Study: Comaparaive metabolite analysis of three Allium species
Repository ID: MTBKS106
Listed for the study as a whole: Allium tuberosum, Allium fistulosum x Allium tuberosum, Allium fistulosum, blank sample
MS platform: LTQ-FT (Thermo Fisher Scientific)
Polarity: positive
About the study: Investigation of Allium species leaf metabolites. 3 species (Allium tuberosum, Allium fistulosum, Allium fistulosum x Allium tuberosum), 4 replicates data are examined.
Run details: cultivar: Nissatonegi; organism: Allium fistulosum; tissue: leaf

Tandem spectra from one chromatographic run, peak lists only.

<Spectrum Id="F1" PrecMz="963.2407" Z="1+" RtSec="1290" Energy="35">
<mzs>463.1143 287.3054 947.4680 624.8905 800.4163 935.4820 602.3978 532.7462 945.1106 847.3276 835.5909 944.2239 916.8097 894.3148 859.1280 931.4920 339.3860 768.6255</mzs>
<intensities>1.000 0.834 0.750 0.445 0.359 0.219 0.183 0.176 0.170 0.163 0.149 0.136 0.134 0.126 0.122 0.109 0.102 0.101</intensities>
</Spectrum>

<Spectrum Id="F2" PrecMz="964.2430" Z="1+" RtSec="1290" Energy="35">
<mzs>800.8912 950.7116 946.4048 463.0386 931.6901 625.9305 873.6846 464.0980 891.7680 837.5296 887.1502 288.2599 335.1009 891.0001 446.3593 927.3823 850.1833 287.0165</mzs>
<intensities>1.000 0.833 0.454 0.395 0.385 0.285 0.245 0.214 0.197 0.186 0.177 0.176 0.160 0.160 0.156 0.153 0.148 0.145</intensities>
</Spectrum>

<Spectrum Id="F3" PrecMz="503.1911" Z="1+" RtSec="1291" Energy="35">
<mzs>323.2194 311.1378 341.0724 291.0938 161.0229 175.1229 485.1394 217.1659 412.9102 187.1827 484.5246 279.2762 340.4160 199.2054 179.1366 415.2019</mzs>
<intensities>1.000 0.370 0.187 0.121 0.111 0.107 0.080 0.044 0.034 0.031 0.029 0.028 0.027 0.024 0.022 0.021</intensities>
</Spectrum>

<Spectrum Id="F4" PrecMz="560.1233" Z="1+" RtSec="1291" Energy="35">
<mzs>348.1042 472.4461 462.8851 471.7092 498.8969 219.1136 503.6904 542.0751 547.3979 523.9392 513.7485 456.9517 466.3325 510.1501 428.8691 429.8842 553.0638</mzs>
<intensities>1.000 0.329 0.255 0.136 0.084 0.074 0.067 0.060 0.048 0.041 0.037 0.033 0.033 0.033 0.028 0.028 0.024</intensities>
</Spectrum>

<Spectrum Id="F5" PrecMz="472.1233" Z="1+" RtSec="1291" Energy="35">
<mzs>348.0969 350.1107 349.2508 219.1216 382.1476 380.0615 342.8828</mzs>
<intensities>1.000 0.204 0.065 0.062 0.059 0.046 0.036</intensities>
</Spectrum>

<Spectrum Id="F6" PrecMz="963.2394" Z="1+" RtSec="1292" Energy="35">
<mzs>463.1375 800.7293 287.2318 947.7188 916.2446 789.5403 922.6358 948.3433 944.9041 946.5557 877.5164 769.1634 808.4189 746.8957 817.7751 930.6431 625.3292 845.0088</mzs>
<intensities>1.000 0.424 0.166 0.148 0.143 0.119 0.098 0.092 0.091 0.086 0.077 0.076 0.068 0.052 0.051 0.047 0.046 0.037</intensities>
</Spectrum>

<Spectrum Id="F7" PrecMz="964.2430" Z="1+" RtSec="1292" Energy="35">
<mzs>287.3193 462.8846 916.5012 842.1043 883.0987 911.3938 667.1457 952.1025 464.1237 682.4969 870.3375 428.0522 799.8029 822.3228 640.1541 709.8809 835.2390 548.3142</mzs>
<intensities>1.000 0.937 0.915 0.892 0.884 0.792 0.681 0.596 0.584 0.547 0.541 0.508 0.483 0.463 0.427 0.409 0.403 0.375</intensities>
</Spectrum>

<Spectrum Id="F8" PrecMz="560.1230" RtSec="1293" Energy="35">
<mzs>348.0779 472.0363 462.6878 547.4298 541.8751 498.8522 463.3666 472.8148 466.2641 219.2074 503.9814 428.8225 524.0253 456.8987 429.9800 509.8427 179.1292 553.1378</mzs>
<intensities>1.000 0.390 0.191 0.132 0.093 0.088 0.075 0.060 0.057 0.048 0.044 0.035 0.033 0.032 0.031 0.027 0.025 0.023</intensities>
</Spectrum>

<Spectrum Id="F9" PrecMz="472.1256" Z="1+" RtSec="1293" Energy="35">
<mzs>348.0803 350.1909 219.2157 382.1974 380.0398 342.9878 349.3387 253.0928</mzs>
<intensities>1.000 0.240 0.069 0.061 0.060 0.051 0.050 0.029</intensities>
</Spectrum>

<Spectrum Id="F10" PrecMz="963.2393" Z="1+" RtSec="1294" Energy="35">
<mzs>463.0596 286.9726 801.0201 800.3370 624.1277 490.0562 563.1642 587.1373 635.0925 896.8458 621.1617 936.1874 404.0438 945.3938 846.4543 524.9896 828.5355 922.0244</mzs>
<intensities>1.000 0.566 0.357 0.119 0.118 0.116 0.106 0.091 0.088 0.072 0.071 0.062 0.060 0.059 0.057 0.054 0.052 0.051</intensities>
</Spectrum>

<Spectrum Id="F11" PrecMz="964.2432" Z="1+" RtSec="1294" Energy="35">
<mzs>463.1171 842.0518 842.7169 793.0129 719.1627 802.6303 473.9365 882.5615 817.8371 513.3743 656.1482 287.0991 626.5095 464.0414 314.3456 919.9645 905.6917 489.2135</mzs>
<intensities>1.000 0.964 0.877 0.668 0.564 0.453 0.422 0.417 0.402 0.392 0.365 0.360 0.328 0.326 0.289 0.252 0.242 0.229</intensities>
</Spectrum>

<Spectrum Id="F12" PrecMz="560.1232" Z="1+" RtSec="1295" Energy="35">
<mzs>348.0476 472.4545 462.7503 541.9285 499.0654 219.1619 547.4767 471.7220 503.8973 466.3623 428.7421 509.8030 524.1703 380.0852 429.8724 463.7116 470.0281</mzs>
<intensities>1.000 0.254 0.188 0.092 0.078 0.073 0.073 0.070 0.035 0.031 0.030 0.030 0.028 0.027 0.026 0.023 0.022</intensities>
</Spectrum>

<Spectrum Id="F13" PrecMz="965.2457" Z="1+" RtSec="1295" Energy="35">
<mzs>931.2852 464.3893 463.2335 825.9472 565.2168 863.4456 625.4485 883.3749 802.6260 733.2742 881.9302 927.1276 793.8799 903.0437 860.7737 822.1871 814.6602 785.0940</mzs>
<intensities>1.000 0.777 0.762 0.682 0.621 0.614 0.592 0.537 0.514 0.470 0.445 0.426 0.417 0.390 0.342 0.334 0.281 0.272</intensities>
</Spectrum>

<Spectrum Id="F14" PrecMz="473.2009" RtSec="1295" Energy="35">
<mzs>349.1191 207.1171 454.8933 348.1320 454.1073 351.0804 248.9790 350.1779 381.0814 189.1054 437.0667 383.0830 220.0361 149.1224 427.1198 382.0448 231.1024 342.9802</mzs>
<intensities>1.000 0.906 0.474 0.455 0.185 0.146 0.146 0.116 0.096 0.085 0.084 0.076 0.072 0.069 0.069 0.068 0.064 0.063</intensities>
</Spectrum>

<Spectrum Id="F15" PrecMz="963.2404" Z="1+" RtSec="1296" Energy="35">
<mzs>463.1824 800.9370 841.3262 870.3646 489.1206 490.2802 287.3010 932.0083 944.9146 846.3842 681.4984 828.0579 725.2850 431.0568 291.1772 822.2516 910.5668 800.3214</mzs>
<intensities>1.000 0.228 0.218 0.192 0.169 0.152 0.141 0.138 0.117 0.105 0.099 0.082 0.081 0.076 0.071 0.070 0.065 0.065</intensities>
</Spectrum>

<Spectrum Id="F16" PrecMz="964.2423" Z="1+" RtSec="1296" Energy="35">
<mzs>933.9030 842.7020 772.7655 463.2573 944.8428 825.1024 927.1362 829.7484 285.0561 273.1175 784.3719 802.1650 418.8335 541.0361 801.3115 707.8782 595.3726 670.0720</mzs>
<intensities>1.000 0.882 0.527 0.524 0.460 0.420 0.368 0.349 0.316 0.309 0.260 0.220 0.219 0.207 0.171 0.163 0.158 0.148</intensities>
</Spectrum>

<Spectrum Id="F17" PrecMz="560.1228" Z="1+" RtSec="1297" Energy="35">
<mzs>348.0535 472.0426 462.7759 541.8508 499.0719 503.7135 219.1687 547.1630 472.8743 523.9095 428.9480 553.2021 547.8662 544.1411 510.0661 429.8969 498.3440 179.0388</mzs>
<intensities>1.000 0.416 0.247 0.132 0.074 0.069 0.067 0.055 0.047 0.047 0.041 0.036 0.031 0.029 0.028 0.028 0.028 0.028</intensities>
</Spectrum>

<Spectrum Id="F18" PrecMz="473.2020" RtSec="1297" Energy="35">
<mzs>207.1455 349.1277 455.0817 348.2165 454.2356 351.1909 248.9102 437.1031 230.8671 383.1912 149.0910 380.0367 341.0788 220.2601 342.9291 436.1665 350.1137 343.8944</mzs>
<intensities>1.000 0.729 0.578 0.332 0.213 0.171 0.161 0.141 0.100 0.096 0.094 0.090 0.088 0.080 0.075 0.071 0.068 0.062</intensities>
</Spectrum>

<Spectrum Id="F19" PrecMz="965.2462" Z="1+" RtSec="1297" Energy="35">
<mzs>931.9877 947.0520 737.5169 802.9139 714.6705 941.5486 843.7859 933.9092 873.4665 872.3036 699.0967 797.7762 876.5424 621.8922 937.5605 397.2236 842.0921 829.8309</mzs>
<intensities>1.000 0.769 0.587 0.568 0.524 0.467 0.435 0.429 0.425 0.415 0.391 0.322 0.314 0.306 0.296 0.275 0.266 0.257</intensities>
</Spectrum>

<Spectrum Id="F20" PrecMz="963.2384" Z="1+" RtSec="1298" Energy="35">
<mzs>463.0853 287.0431 489.2543 841.6923 490.2605 936.8537 758.9116 940.8076 801.1631 702.6413 837.4422 443.1169 309.2096 719.2033 882.4172 323.3215 453.1740 327.0523</mzs>
<intensities>1.000 0.613 0.570 0.298 0.276 0.216 0.209 0.187 0.169 0.162 0.161 0.158 0.108 0.102 0.086 0.084 0.078 0.078</intensities>
</Spectrum>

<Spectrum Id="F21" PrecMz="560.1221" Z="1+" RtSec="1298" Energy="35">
<mzs>348.1161 472.1263 462.8547 542.0567 547.3547 219.1271 498.8083 524.0056 503.8569 428.8664 380.1414 541.4409 470.0854 457.1956</mzs>
<intensities>1.000 0.326 0.179 0.082 0.071 0.065 0.050 0.048 0.045 0.036 0.034 0.024 0.023 0.023</intensities>
</Spectrum>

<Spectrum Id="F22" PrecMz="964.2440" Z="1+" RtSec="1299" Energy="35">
<mzs>945.9584 842.8090 943.7278 841.8339 946.7463 920.2896 838.7206 914.4136 801.2440 872.1583 463.4178 541.1648 613.3841 626.2253 640.3397 490.1866 594.2416 583.3975</mzs>
<intensities>1.000 0.789 0.688 0.603 0.532 0.457 0.426 0.345 0.283 0.265 0.255 0.242 0.236 0.235 0.223 0.204 0.194 0.193</intensities>
</Spectrum>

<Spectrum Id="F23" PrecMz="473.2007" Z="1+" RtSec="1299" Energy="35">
<mzs>207.1046 349.1631 455.0605 454.3281 351.2455 348.2588 249.0045 436.8325 350.2289 383.1834 381.1493 344.0745 382.3927 457.0053 149.1472 220.1024 427.1271 338.9790</mzs>
<intensities>1.000 0.988 0.559 0.422 0.286 0.268 0.200 0.154 0.139 0.129 0.118 0.097 0.088 0.085 0.078 0.076 0.074 0.065</intensities>
</Spectrum>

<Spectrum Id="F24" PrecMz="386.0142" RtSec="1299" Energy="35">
<mzs>370.9204 350.0563 353.0173 367.8682 354.9241 370.0818 339.0624 337.9562 367.2354 352.1544 372.8128 355.7541 371.9837 356.8570</mzs>
<intensities>1.000 0.722 0.678 0.510 0.458 0.147 0.142 0.099 0.089 0.053 0.032 0.031 0.023 0.022</intensities>
</Spectrum>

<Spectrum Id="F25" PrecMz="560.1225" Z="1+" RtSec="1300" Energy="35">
<mzs>348.0799 472.3881 462.8807 547.4374 498.9123 541.9687 503.8500 466.2444 471.5081 219.0402 523.9810 457.0288 429.1419 470.1330 179.1682 380.1053 541.3558</mzs>
<intensities>1.000 0.324 0.241 0.103 0.086 0.076 0.066 0.054 0.054 0.052 0.038 0.032 0.025 0.025 0.023 0.022 0.021</intensities>
</Spectrum>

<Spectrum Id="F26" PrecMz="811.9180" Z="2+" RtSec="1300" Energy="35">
<mzs>736.7928 680.2564 737.5215 681.0456 788.4888 1165.5299 666.2802 722.8794 1164.5704 789.1682 793.7279 1222.5563 802.2065 1166.5376 1066.5684 723.5869 1065.6013 728.1881</mzs>
<intensities>1.000 0.478 0.432 0.216 0.201 0.194 0.132 0.127 0.086 0.082 0.081 0.076 0.075 0.063 0.060 0.047 0.047 0.043</intensities>
</Spectrum>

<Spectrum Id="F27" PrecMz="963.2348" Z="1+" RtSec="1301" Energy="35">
<mzs>838.4225 463.1081 913.4777 842.0914 682.5790 286.9465 881.6989 904.7757 713.6863 489.3348 798.0505 944.4041 783.2514 492.2596 841.3760 738.7449 829.1855 847.6332</mzs>
<intensities>1.000 0.881 0.611 0.608 0.465 0.438 0.351 0.312 0.299 0.289 0.251 0.247 0.247 0.241 0.212 0.195 0.182 0.173</intensities>
</Spectrum>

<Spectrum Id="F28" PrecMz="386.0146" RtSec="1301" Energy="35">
<mzs>370.9401 352.9984 349.9955 367.9819 354.8851 338.9567 370.0528 367.3520 337.9511 352.1641 372.6838 355.7596</mzs>
<intensities>1.000 0.766 0.703 0.502 0.477 0.147 0.133 0.130 0.097 0.071 0.043 0.028</intensities>
</Spectrum>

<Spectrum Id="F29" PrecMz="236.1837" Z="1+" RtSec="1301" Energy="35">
<mzs>166.0818 86.0947 151.1377 221.1238</mzs>
<intensities>1.000 0.950 0.070 0.035</intensities>
</Spectrum>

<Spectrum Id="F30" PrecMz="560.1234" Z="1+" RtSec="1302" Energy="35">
<mzs>348.0678 472.0277 462.7562 547.4345 541.8945 472.8309 499.0480 219.0326 504.0009 179.1050 466.0421 428.9669 456.9976 429.9441 510.2059 524.1265 484.0024 463.4608</mzs>
<intensities>1.000 0.326 0.183 0.103 0.102 0.081 0.064 0.054 0.054 0.044 0.043 0.042 0.038 0.038 0.032 0.032 0.026 0.026</intensities>
</Spectrum>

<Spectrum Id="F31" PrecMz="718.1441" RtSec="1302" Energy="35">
<mzs>348.1609 470.1056 430.1412 219.0307 660.0773 452.1035 282.9681 380.0405 700.5651 273.2247 531.0472</mzs>
<intensities>1.000 0.183 0.075 0.062 0.059 0.041 0.031 0.030 0.025 0.024 0.022</intensities>
</Spectrum>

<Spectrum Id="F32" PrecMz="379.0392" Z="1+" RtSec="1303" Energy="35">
<mzs>310.9678 309.9726</mzs>
<intensities>1.000 0.312</intensities>
</Spectrum>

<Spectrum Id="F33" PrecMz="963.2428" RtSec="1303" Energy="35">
<mzs>841.3671 842.2182 838.1078 801.5401 903.7421 944.2390 936.0973 872.6667 810.8991 684.7068 864.8189 775.8256 287.1684 744.3392 916.5261 463.1271 881.3458 661.7090</mzs>
<intensities>1.000 0.625 0.241 0.176 0.165 0.150 0.137 0.133 0.107 0.105 0.101 0.095 0.094 0.082 0.080 0.076 0.072 0.070</intensities>
</Spectrum>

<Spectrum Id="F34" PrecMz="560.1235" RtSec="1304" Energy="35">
<mzs>348.1143 472.4442 462.8577 547.5770 498.9861 471.6895 219.0916 542.0212 503.8387 524.2255 428.9432 466.5184 179.0617 429.9724 509.9202</mzs>
<intensities>1.000 0.245 0.193 0.086 0.084 0.077 0.071 0.058 0.034 0.031 0.031 0.029 0.022 0.021 0.020</intensities>
</Spectrum>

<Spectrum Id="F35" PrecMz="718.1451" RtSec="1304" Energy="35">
<mzs>348.1283 470.0192 429.9421 660.0023 219.1357 412.0261 452.2085</mzs>
<intensities>1.000 0.148 0.085 0.069 0.047 0.029 0.025</intensities>
</Spectrum>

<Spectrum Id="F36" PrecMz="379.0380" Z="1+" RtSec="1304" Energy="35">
<mzs>310.9354 309.9721</mzs>
<intensities>1.000 0.340</intensities>
</Spectrum>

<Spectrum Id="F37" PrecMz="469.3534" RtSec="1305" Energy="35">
<mzs>437.1816 450.9927 335.9167 422.8868 363.1113 459.6830 425.0406 320.0478 352.9281 379.7671 341.0068 438.9723 454.1228 454.9991 395.1139 452.9092 418.6665 451.9291</mzs>
<intensities>1.000 0.310 0.306 0.293 0.242 0.228 0.220 0.207 0.180 0.176 0.175 0.173 0.171 0.157 0.149 0.146 0.131 0.117</intensities>
</Spectrum>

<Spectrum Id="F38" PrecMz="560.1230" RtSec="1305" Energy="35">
<mzs>348.1323 472.1452 463.0702 498.8442 462.4400 219.0535 541.8489 547.4850 504.1514 465.8473 428.7357 509.5977 178.9829 456.9906 544.2975 473.0897</mzs>
<intensities>1.000 0.405 0.230 0.110 0.082 0.067 0.054 0.053 0.049 0.035 0.033 0.031 0.026 0.024 0.024 0.023</intensities>
</Spectrum>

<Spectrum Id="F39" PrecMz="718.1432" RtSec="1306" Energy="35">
<mzs>348.0950 470.0297 430.0142 660.0240 219.1581 452.1149 273.1871 531.0079 217.0799 699.7541 380.0650 245.1591</mzs>
<intensities>1.000 0.128 0.105 0.070 0.058 0.051 0.040 0.033 0.028 0.026 0.022 0.021</intensities>
</Spectrum>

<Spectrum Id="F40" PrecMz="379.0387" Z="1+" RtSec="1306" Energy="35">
<mzs>310.9760 310.0094</mzs>
<intensities>1.000 0.332</intensities>
</Spectrum>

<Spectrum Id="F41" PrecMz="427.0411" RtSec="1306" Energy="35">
<mzs>411.0569 408.2213 278.1486 410.2641 412.0686 394.9418 366.1153 369.9271 350.8512 362.9395 382.9731 409.0810 400.1153 367.0602 311.1961 333.1901 380.4378 227.9539</mzs>
<intensities>1.000 0.240 0.209 0.178 0.177 0.123 0.073 0.057 0.055 0.050 0.050 0.046 0.043 0.041 0.040 0.039 0.038 0.038</intensities>
</Spectrum>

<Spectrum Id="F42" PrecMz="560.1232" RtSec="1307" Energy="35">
<mzs>348.0520 472.1565 462.8970 498.7690 547.3677 504.1533 466.1899 219.1559 541.6458 509.9822 473.1147 548.1114 456.9280 553.4253 513.7587 470.0426 544.3984 524.0959</mzs>
<intensities>1.000 0.769 0.425 0.239 0.142 0.077 0.073 0.068 0.067 0.065 0.057 0.056 0.053 0.041 0.038 0.037 0.036 0.032</intensities>
</Spectrum>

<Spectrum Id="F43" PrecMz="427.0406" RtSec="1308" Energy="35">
<mzs>410.9377 278.0521 412.0044 409.3131 408.2609 279.0708 350.9603 394.9893 380.3694 396.2762 417.8113 354.9653 261.1248 391.0855 296.9398 306.9825 386.0646 364.9559</mzs>
<intensities>1.000 0.175 0.169 0.141 0.092 0.057 0.054 0.052 0.052 0.046 0.035 0.035 0.032 0.031 0.029 0.029 0.028 0.027</intensities>
</Spectrum>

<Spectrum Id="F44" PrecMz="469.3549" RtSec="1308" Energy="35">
<mzs>437.1388 451.1142 454.4174 335.9899 422.9187 363.1555 353.1270 418.9847 452.9397 379.8672 409.0287 321.1227 427.2202 320.1674 425.1743 378.7406 438.0757 455.1818</mzs>
<intensities>1.000 0.616 0.616 0.571 0.469 0.452 0.354 0.333 0.324 0.323 0.322 0.304 0.295 0.228 0.222 0.219 0.176 0.167</intensities>
</Spectrum>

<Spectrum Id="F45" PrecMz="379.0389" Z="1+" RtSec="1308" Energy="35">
<mzs>310.9157 309.9210</mzs>
<intensities>1.000 0.333</intensities>
</Spectrum>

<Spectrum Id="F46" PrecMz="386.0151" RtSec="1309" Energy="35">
<mzs>370.8644 353.0136 349.9957 367.8071 354.9623 338.9506 367.1623 337.9269 352.1751 372.2704 356.9242</mzs>
<intensities>1.000 0.654 0.651 0.414 0.392 0.123 0.100 0.090 0.040 0.032 0.029</intensities>
</Spectrum>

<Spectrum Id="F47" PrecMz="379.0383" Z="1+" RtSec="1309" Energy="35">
<mzs>310.9711 309.9724</mzs>
<intensities>1.000 0.321</intensities>
</Spectrum>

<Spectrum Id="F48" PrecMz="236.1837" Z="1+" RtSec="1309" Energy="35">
<mzs>166.0863 151.1269 221.2255</mzs>
<intensities>1.000 0.076 0.052</intensities>
</Spectrum>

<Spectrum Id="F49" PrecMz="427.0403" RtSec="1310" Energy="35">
<mzs>410.9878 412.0279 278.1494 307.1591 395.0371 408.9895 409.9539 340.9438 383.0739 279.2060 424.4568 382.3708 390.8828 408.3498 366.7892 339.1741 417.6917 216.8691</mzs>
<intensities>1.000 0.170 0.128 0.086 0.079 0.075 0.066 0.057 0.048 0.046 0.042 0.041 0.038 0.035 0.032 0.030 0.030 0.029</intensities>
</Spectrum>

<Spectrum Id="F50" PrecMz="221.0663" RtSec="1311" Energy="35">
<mzs>149.0905 175.0171 203.1166 177.0389 192.9863 204.9926 167.0799 179.1668 180.1295 165.0412 113.1540 161.0786 194.9783 206.9014 209.1850 210.9244 191.2458 163.0627</mzs>
<intensities>1.000 0.525 0.467 0.423 0.303 0.228 0.201 0.107 0.088 0.085 0.073 0.069 0.061 0.061 0.054 0.048 0.044 0.040</intensities>
</Spectrum>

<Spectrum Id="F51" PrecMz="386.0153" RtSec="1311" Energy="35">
<mzs>370.9844 352.9239 350.0559 367.8331 354.9345 370.1632 339.0044 338.0414 367.1300 372.1589</mzs>
<intensities>1.000 0.752 0.688 0.486 0.430 0.144 0.135 0.131 0.100 0.036</intensities>
</Spectrum>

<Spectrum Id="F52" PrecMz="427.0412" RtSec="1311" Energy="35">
<mzs>411.0526 410.4240 409.1890 278.2084 408.1747 383.0304 411.9297 394.8678 310.1376 354.1499 337.3657 396.0376 381.3497 307.0297 264.7526 279.3210 391.1808 366.0296</mzs>
<intensities>1.000 0.226 0.210 0.176 0.161 0.131 0.128 0.098 0.067 0.055 0.050 0.049 0.049 0.045 0.045 0.040 0.040 0.040</intensities>
</Spectrum>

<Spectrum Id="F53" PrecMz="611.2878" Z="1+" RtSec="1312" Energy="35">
<mzs>398.2462 449.2164 448.1458 397.2145 578.2715 450.2650 195.1325 399.3330 437.1389 369.1836 366.1841 436.1947 579.2526 368.1511 593.3047 365.2366 236.1693 196.1745</mzs>
<intensities>1.000 0.997 0.432 0.402 0.321 0.203 0.167 0.156 0.133 0.130 0.113 0.098 0.081 0.076 0.062 0.056 0.053 0.052</intensities>
</Spectrum>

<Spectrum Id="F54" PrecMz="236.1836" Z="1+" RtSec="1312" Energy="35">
<mzs>86.0783 166.1095 87.0925 151.1366 221.0816</mzs>
<intensities>1.000 0.987 0.598 0.074 0.025</intensities>
</Spectrum>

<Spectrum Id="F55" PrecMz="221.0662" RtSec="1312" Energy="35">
<mzs>149.1250 204.8788 175.0843 177.0721 192.9781 203.1544 167.0146 161.0712 180.1085 151.1077 195.1412 185.2214 206.9338 113.0514 178.2283 121.1504 176.1599 191.1196</mzs>
<intensities>1.000 0.458 0.375 0.343 0.311 0.296 0.147 0.077 0.070 0.060 0.058 0.050 0.044 0.036 0.035 0.034 0.028 0.027</intensities>
</Spectrum>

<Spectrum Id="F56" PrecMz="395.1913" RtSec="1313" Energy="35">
<mzs>379.9656 380.9218 378.9481 308.1142 363.3495 366.7444 311.1875 340.1471 377.3168 337.1341 348.9659 339.0243 270.2879 311.9380 235.2990 324.9288 376.3129 386.3144</mzs>
<intensities>1.000 0.588 0.442 0.204 0.166 0.163 0.153 0.147 0.137 0.132 0.125 0.119 0.109 0.106 0.098 0.089 0.079 0.072</intensities>
</Spectrum>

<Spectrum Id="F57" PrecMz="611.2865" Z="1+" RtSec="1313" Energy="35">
<mzs>398.2468 449.1990 448.2154 397.2405 578.2382 399.3011 450.2100 195.0938 437.1735 369.1478 366.2462 236.1567 436.2766 368.2145 579.3442 196.1735 593.2787 365.2560</mzs>
<intensities>1.000 0.924 0.433 0.422 0.316 0.221 0.218 0.148 0.148 0.112 0.101 0.092 0.072 0.067 0.066 0.060 0.057 0.053</intensities>
</Spectrum>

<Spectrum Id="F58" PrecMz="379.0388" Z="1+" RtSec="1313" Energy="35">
<mzs>310.9624 310.0049</mzs>
<intensities>1.000 0.357</intensities>
</Spectrum>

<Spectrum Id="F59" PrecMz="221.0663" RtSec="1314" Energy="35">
<mzs>149.0835 177.1282 175.0099 204.9525 193.0649 203.0559 167.0431 190.8823 209.1081 180.0544 147.0218 199.9647 161.0653 207.1290 179.1861 165.0466 194.9557 189.0120</mzs>
<intensities>1.000 0.778 0.580 0.400 0.266 0.225 0.208 0.148 0.130 0.106 0.094 0.091 0.088 0.087 0.062 0.059 0.056 0.046</intensities>
</Spectrum>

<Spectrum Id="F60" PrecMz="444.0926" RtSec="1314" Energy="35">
<mzs>412.0388 371.9854 283.0269 314.8940 243.0075</mzs>
<intensities>1.000 0.330 0.235 0.035 0.032</intensities>
</Spectrum>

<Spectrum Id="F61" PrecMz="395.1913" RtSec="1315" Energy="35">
<mzs>379.9791 378.9345 380.8635 376.9319 340.0825 305.2083 367.9611 377.9055 311.0467 284.9380 339.1765 338.0872 322.8558 372.7684 221.1843 363.6646 366.8998 292.7574</mzs>
<intensities>1.000 0.547 0.357 0.126 0.117 0.111 0.109 0.098 0.095 0.092 0.084 0.078 0.073 0.069 0.065 0.062 0.060 0.059</intensities>
</Spectrum>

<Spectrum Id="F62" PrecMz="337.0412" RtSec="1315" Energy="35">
<mzs>320.8908 253.1163 123.0240 319.0459 301.0105 321.9750 318.3785 144.0571 322.9087 205.0450 273.1016 213.2030 261.0580 105.0353 235.1341 201.0868 247.0194 237.0691</mzs>
<intensities>1.000 0.980 0.481 0.346 0.138 0.132 0.074 0.064 0.061 0.046 0.041 0.039 0.039 0.037 0.033 0.024 0.023 0.021</intensities>
</Spectrum>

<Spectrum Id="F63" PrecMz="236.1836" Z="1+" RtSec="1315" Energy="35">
<mzs>86.1141 166.0757 151.0701</mzs>
<intensities>1.000 0.863 0.070</intensities>
</Spectrum>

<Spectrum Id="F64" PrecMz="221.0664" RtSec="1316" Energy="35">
<mzs>149.0077 177.0722 175.0894 204.9085 192.8455 203.1113 167.0788 190.9685 179.9884 179.0086 198.0911 113.1141 207.1203 150.8993 163.1053 200.9416 208.1114 210.9863</mzs>
<intensities>1.000 0.802 0.591 0.570 0.395 0.309 0.223 0.123 0.105 0.093 0.089 0.083 0.053 0.049 0.045 0.033 0.031 0.029</intensities>
</Spectrum>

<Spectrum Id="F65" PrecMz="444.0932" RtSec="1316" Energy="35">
<mzs>412.0537 372.0354 283.0077 243.0723 314.9818</mzs>
<intensities>1.000 0.345 0.214 0.036 0.029</intensities>
</Spectrum>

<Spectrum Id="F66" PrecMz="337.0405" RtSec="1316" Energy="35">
<mzs>320.9273 253.0435 123.0329 318.9031 322.0628 322.9631 301.0168 260.9247 205.0558 144.1360 273.0682</mzs>
<intensities>1.000 0.353 0.178 0.146 0.125 0.058 0.039 0.027 0.022 0.022 0.020</intensities>
</Spectrum>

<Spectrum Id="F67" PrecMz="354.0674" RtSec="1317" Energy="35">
<mzs>337.9836 339.0214 337.0641 336.1785 279.0093 335.3266 294.0038 339.9479 345.3087</mzs>
<intensities>1.000 0.174 0.092 0.042 0.034 0.033 0.030 0.026 0.021</intensities>
</Spectrum>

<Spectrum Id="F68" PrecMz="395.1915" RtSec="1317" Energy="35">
<mzs>379.9993 378.9684 380.9620 339.0536 377.2096 351.0112 374.3053 337.1819 363.1260 366.7915 338.0536 365.3061 390.9087 310.9490 322.3006 278.9260 366.1228 323.1482</mzs>
<intensities>1.000 0.486 0.369 0.221 0.151 0.149 0.110 0.102 0.102 0.099 0.097 0.080 0.079 0.074 0.067 0.066 0.061 0.060</intensities>
</Spectrum>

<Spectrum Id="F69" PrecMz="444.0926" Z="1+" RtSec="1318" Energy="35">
<mzs>412.0218 371.9938 283.0414 242.9976 314.9364</mzs>
<intensities>1.000 0.321 0.245 0.042 0.032</intensities>
</Spectrum>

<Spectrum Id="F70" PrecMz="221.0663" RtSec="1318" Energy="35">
<mzs>177.0940 193.0696 149.1211 175.0648 204.9000 203.2299 199.9037 191.0797 195.1543 167.0087 207.0176 164.9671 180.1200 212.2425 206.2480 153.1584 134.1322 119.0642</mzs>
<intensities>1.000 0.853 0.783 0.700 0.654 0.366 0.209 0.161 0.130 0.106 0.089 0.083 0.077 0.060 0.048 0.047 0.037 0.037</intensities>
</Spectrum>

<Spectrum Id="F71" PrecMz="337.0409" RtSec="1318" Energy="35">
<mzs>320.9174 253.0496 122.9901 319.1495 321.9694 300.9980 322.9852 144.0629 260.9776 273.1320 230.9575 105.0646 153.1854 309.0641 107.0749 213.1051 295.1172 116.9607</mzs>
<intensities>1.000 0.775 0.374 0.322 0.128 0.092 0.059 0.056 0.047 0.044 0.030 0.030 0.029 0.025 0.024 0.023 0.021 0.020</intensities>
</Spectrum>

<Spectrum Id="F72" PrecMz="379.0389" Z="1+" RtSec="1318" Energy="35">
<mzs>310.9584 309.9582</mzs>
<intensities>1.000 0.325</intensities>
</Spectrum>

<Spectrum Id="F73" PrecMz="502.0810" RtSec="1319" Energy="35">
<mzs>483.9324 372.0231 469.9882 243.0608</mzs>
<intensities>1.000 0.080 0.046 0.037</intensities>
</Spectrum>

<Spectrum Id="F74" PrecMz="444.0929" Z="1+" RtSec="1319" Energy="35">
<mzs>411.9960 371.9764 283.0886 243.0174 314.8931</mzs>
<intensities>1.000 0.298 0.258 0.035 0.033</intensities>
</Spectrum>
